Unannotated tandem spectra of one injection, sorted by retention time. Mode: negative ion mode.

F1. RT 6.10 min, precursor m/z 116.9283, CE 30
99.9256 2
116.9283 100

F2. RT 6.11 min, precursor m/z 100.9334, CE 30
99.9256 1
100.9333 100

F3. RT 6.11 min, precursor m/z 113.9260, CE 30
44.9981 1
46.0016 1
97.9311 2
113.9260 100

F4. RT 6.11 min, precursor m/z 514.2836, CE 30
116.9285 1
229.9580 1
405.0844 2
514.2827 100

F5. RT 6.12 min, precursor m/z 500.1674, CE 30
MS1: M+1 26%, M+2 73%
100.9336 4
116.9285 4
160.8418 43
442.2929 2
453.2995 3
465.2014 2
500.1678 100

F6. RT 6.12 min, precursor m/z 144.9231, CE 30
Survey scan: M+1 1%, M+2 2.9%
100.9333 100

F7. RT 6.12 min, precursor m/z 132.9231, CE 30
100.9333 22
115.9204 100
132.9230 40

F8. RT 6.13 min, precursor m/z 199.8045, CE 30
162.8387 45
164.8357 42
199.8044 100

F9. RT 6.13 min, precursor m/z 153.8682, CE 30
153.8349 1
153.8681 100
153.9008 1

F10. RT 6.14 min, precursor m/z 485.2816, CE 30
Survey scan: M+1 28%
53.9176 1
53.9212 4
100.9335 1
116.9282 1
160.8417 1
397.2743 1
485.2810 100

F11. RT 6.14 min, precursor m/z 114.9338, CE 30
97.9311 1
99.9256 8
114.9338 100

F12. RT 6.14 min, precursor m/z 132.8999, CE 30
100.9334 22
115.9204 100
116.9203 3
132.9002 21

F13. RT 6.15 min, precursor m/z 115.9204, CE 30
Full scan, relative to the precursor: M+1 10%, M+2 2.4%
99.9255 3
115.9203 100

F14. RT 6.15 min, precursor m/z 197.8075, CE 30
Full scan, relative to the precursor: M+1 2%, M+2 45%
160.8417 24
162.8387 63
197.8075 100

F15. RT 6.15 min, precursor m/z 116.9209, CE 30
99.9257 100

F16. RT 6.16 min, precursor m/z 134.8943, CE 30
117.9180 1
134.8943 100

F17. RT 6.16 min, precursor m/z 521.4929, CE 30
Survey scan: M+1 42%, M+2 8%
57.9447 4
116.9281 1
152.9955 1
200.8584 1
411.1333 1
412.1333 1
413.1325 1
453.2994 11
454.3036 2
521.4924 100

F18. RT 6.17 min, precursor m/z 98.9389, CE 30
97.9311 1
98.9068 1
98.9389 100
99.0086 1

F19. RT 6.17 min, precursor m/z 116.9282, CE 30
99.9256 2
116.9283 100

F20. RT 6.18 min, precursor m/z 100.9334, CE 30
99.9257 1
100.9333 100

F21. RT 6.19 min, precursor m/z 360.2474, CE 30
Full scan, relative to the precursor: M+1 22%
164.0703 77
195.7842 62
360.2520 100

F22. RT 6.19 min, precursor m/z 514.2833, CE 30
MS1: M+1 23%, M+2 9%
98.0788 1
100.9330 1
116.9285 1
160.8420 1
514.2831 100

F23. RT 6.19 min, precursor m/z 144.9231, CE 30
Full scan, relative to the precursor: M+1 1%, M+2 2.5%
100.9333 100

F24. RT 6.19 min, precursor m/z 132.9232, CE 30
100.9334 23
115.9204 100
132.9230 41

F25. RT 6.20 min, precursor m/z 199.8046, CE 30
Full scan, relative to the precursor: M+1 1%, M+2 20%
99.9255 2
162.8388 45
164.8358 41
199.8045 100

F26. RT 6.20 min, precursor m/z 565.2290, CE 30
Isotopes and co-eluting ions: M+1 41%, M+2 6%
100.9334 8
116.9283 30
164.8959 4
180.8900 100
485.2716 7
565.2274 8

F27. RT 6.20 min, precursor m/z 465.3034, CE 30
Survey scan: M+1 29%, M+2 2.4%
96.9599 7
465.3026 100

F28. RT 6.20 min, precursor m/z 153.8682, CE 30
153.8682 100

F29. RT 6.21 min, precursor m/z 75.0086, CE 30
72.9930 1
75.0086 100

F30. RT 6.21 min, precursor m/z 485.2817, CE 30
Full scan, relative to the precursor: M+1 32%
53.9175 1
53.9211 4
100.9334 2
116.9282 1
125.8726 1
127.8700 1
162.8385 1
485.2807 100

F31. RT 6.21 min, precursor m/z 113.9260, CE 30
44.9981 2
97.9310 3
113.9260 100

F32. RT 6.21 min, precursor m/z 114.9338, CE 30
97.9311 2
99.9256 9
114.9338 100

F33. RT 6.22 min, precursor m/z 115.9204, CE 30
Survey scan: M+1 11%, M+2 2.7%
99.9256 3
115.9204 100

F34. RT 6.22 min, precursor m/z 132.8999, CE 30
100.9334 22
115.9204 100
132.9001 27

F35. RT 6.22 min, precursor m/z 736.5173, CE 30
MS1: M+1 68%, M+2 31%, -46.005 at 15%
100.9336 1
116.9282 1
277.2148 1
279.2332 1
374.2887 1
436.7854 1
736.5172 100

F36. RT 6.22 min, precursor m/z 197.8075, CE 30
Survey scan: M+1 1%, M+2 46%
160.8417 25
162.8387 65
197.8074 100

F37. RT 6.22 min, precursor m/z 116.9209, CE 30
99.9256 100

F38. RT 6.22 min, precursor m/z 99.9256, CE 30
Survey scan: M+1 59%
83.9316 1
99.9256 100

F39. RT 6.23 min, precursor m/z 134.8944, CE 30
134.8678 2
134.8943 100
134.9156 1
134.9212 1

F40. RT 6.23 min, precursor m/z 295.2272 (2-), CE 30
86.0313 1
100.9332 1
134.8945 14
141.1287 2
155.1439 1
227.3205 1
249.2216 6
276.3536 1
276.8185 2
277.2167 2
277.8200 1
295.2271 100
423.8393 1
445.3410 1

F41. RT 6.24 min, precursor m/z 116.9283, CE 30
99.9256 2
116.9284 100

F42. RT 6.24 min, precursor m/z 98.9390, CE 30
97.9312 1
98.9069 1
98.9389 100
99.0088 1

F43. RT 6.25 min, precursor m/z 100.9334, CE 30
99.9256 1
100.9333 100

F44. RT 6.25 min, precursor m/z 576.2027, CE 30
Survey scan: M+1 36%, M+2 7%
78.9589 57
100.9335 35
116.9282 24
164.9045 22
171.0061 23
172.9542 29
178.8842 9
196.8940 8
205.9315 19
206.9146 13
236.9261 46
252.9235 10
253.9283 11
402.2406 49
404.1887 8
450.1496 9
452.1654 14
466.1442 28
467.1519 35
468.1601 70
485.1628 100
486.1654 7
510.1718 13
528.1822 20
530.1938 10
540.1805 51
558.1918 24
576.2021 99

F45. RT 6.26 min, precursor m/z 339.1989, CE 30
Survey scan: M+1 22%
75.0083 1
76.0375 1
146.9386 1
199.8507 1
339.1986 100

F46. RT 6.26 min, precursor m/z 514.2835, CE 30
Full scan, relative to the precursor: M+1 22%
77.8919 1
127.8700 1
162.8387 1
164.0722 1
164.8362 1
226.8955 1
322.7595 1
340.0197 1
470.2789 1
514.2831 100

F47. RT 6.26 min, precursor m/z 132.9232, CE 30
100.9334 22
115.9204 100
132.9230 44

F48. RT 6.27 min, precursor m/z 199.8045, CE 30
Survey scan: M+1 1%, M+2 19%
99.9254 2
162.8387 44
164.8357 38
199.8045 100

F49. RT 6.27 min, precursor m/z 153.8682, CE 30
153.8349 1
153.8425 1
153.8681 100
153.8945 1
153.9010 1

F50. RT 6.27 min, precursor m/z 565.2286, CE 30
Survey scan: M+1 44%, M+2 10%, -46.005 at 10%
100.9333 7
116.9282 31
164.8952 4
180.8900 100
485.2730 6
565.2266 7

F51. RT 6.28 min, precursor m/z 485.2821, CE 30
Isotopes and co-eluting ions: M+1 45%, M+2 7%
53.9175 1
53.9211 4
100.9334 3
116.9283 3
418.2946 1
485.2809 100

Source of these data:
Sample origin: Mus musculus
Acquired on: Thermo Orbitrap Exploris 120
Study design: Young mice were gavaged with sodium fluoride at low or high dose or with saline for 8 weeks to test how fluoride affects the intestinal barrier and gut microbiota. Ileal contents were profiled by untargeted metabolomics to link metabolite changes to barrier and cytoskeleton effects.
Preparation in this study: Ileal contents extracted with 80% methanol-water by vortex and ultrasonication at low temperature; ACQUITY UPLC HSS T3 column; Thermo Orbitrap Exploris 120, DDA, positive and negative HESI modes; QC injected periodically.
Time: 8 weeks
Dose: 24 mg/kg
Extract: 80% methanol-water
Treatment: sodium fluoride (gavage)
Strain: C57BL/6J
Material: ileal contents
Study: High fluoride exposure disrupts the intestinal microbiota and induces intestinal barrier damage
